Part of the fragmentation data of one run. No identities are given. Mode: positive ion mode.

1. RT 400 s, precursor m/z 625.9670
mass/charge	RA
291.1221	35
339.2696	30
455.9815	32
477.9880	55
539.9968	37
541.0108	35
557.3804	40
622.0291	378
623.0306	999
624.0295	101

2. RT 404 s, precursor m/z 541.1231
mass/charge	RA
88.0363	82
91.0541	88
120.0820	306
121.0334	95
147.0615	121
155.0203	75
166.0892	221
171.1499	77
187.1483	85
219.0666	77
228.0968	90
248.1295	80
255.2085	93
256.2688	129
257.2685	88
265.2202	75
277.1388	93
284.2998	139
299.0562	165
299.3264	88
309.1732	93
311.2982	188
321.2703	147
339.2660	131
360.0348	93
416.0257	113
443.2342	80
541.1223	999

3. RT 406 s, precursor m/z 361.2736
mass/charge	RA
80.0194	67
90.9741	121
129.0795	79
135.0012	59
141.0867	67
147.0841	77
158.9624	67
164.0436	131
184.8820	178
201.0913	930
201.1190	87
202.0907	225
210.0627	89
217.0953	54
219.1030	69
226.9567	52
249.1615	74
249.1848	49
317.1414	62
361.2749	999

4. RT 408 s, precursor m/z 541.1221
mass/charge	RA
80.9440	88
84.0616	90
93.0678	81
96.0884	71
102.0920	99
120.0817	122
156.0833	66
176.0801	90
190.1384	101
197.1319	66
200.9572	109
201.9595	73
221.0877	118
239.0949	66
256.2667	135
257.2677	184
260.0053	79
265.2744	126
281.0995	69
285.0994	64
301.0604	81
311.2905	90
321.2557	90
323.2673	69
331.0998	79
355.2203	73
521.9226	73
541.1156	999

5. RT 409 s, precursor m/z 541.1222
mass/charge	RA
83.0604	60
117.0551	56
120.0817	181
149.0642	65
166.0843	68
169.0300	64
184.8857	48
187.0064	60
189.1648	54
200.9059	48
200.9590	51
201.1687	59
234.0753	65
235.1335	48
256.2691	146
267.1523	54
282.2863	134
283.2738	62
299.0712	59
301.0835	70
412.0607	49
479.3079	52
504.3485	52
511.1546	49
522.9394	48
523.3068	48
538.2563	70
541.1210	999

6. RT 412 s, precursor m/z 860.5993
mass/charge	RA
137.0636	30
160.9144	28
189.1668	26
190.1318	30
225.0740	24
229.1612	31
235.1373	30
256.1253	26
263.1316	28
265.1112	32
279.1573	36
279.1985	30
284.8153	26
291.2372	27
343.1246	25
404.3123	30
445.3149	34
457.3153	26
468.3071	39
511.3263	29
516.3809	31
529.2885	27
604.8289	29
655.1825	32
857.1984	118
858.1747	62
858.2112	99
860.6010	999

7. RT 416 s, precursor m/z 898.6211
mass/charge	RA
104.0530	35
150.0597	304
201.1668	45
232.1015	60
312.1654	49
321.2592	161
339.2732	161
340.2725	67
357.2805	56
488.3214	999
489.3254	240
490.3223	134

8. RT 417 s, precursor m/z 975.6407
mass/charge	RA
226.9597	23
228.1054	32
244.8468	21
337.2016	23
358.1515	19
365.2692	24
425.1408	21
426.8377	20
437.2167	22
470.3910	26
479.2959	21
511.1201	19
520.3658	19
523.3627	26
533.3795	20
536.1918	21
556.1636	22
566.3581	28
583.2264	20
583.3489	30
584.3891	19
613.4448	22
684.2012	24
697.2546	22
871.6757	23
903.2251	20
970.2383	20
975.6444	999

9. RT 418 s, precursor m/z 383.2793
mass/charge	RA
85.0256	69
90.9752	71
93.0661	77
102.0527	60
112.9559	88
120.0639	206
121.1007	126
145.9614	85
151.0745	69
171.0033	93
179.1046	123
179.1470	77
184.2125	71
184.8926	154
191.0741	74
195.0727	63
201.1325	60
207.1113	96
209.0852	80
237.1182	99
251.1262	96
257.1229	66
291.1967	63
322.3166	69
335.1699	77
338.3457	69
342.2313	69
383.2807	999

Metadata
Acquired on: maXis
Study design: Synthetic mixtures of conjugated bile acids were made by coupling bile acids with amino acids and analysed by LC-MS/MS to build reference spectra. These standards support reverse metabolomics searches of public data. There are no biological groups to compare.
Run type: standard
Material: synthetic conjugated bile acid mixture (bile acids CA, CDCA, DCA, HDCA, UDCA, muricholic acids with amino acids)
Method: maXis Q-ToF LC-MS/MS
Title: Synthetic Conjugated Bile Acid Mixtures qtof
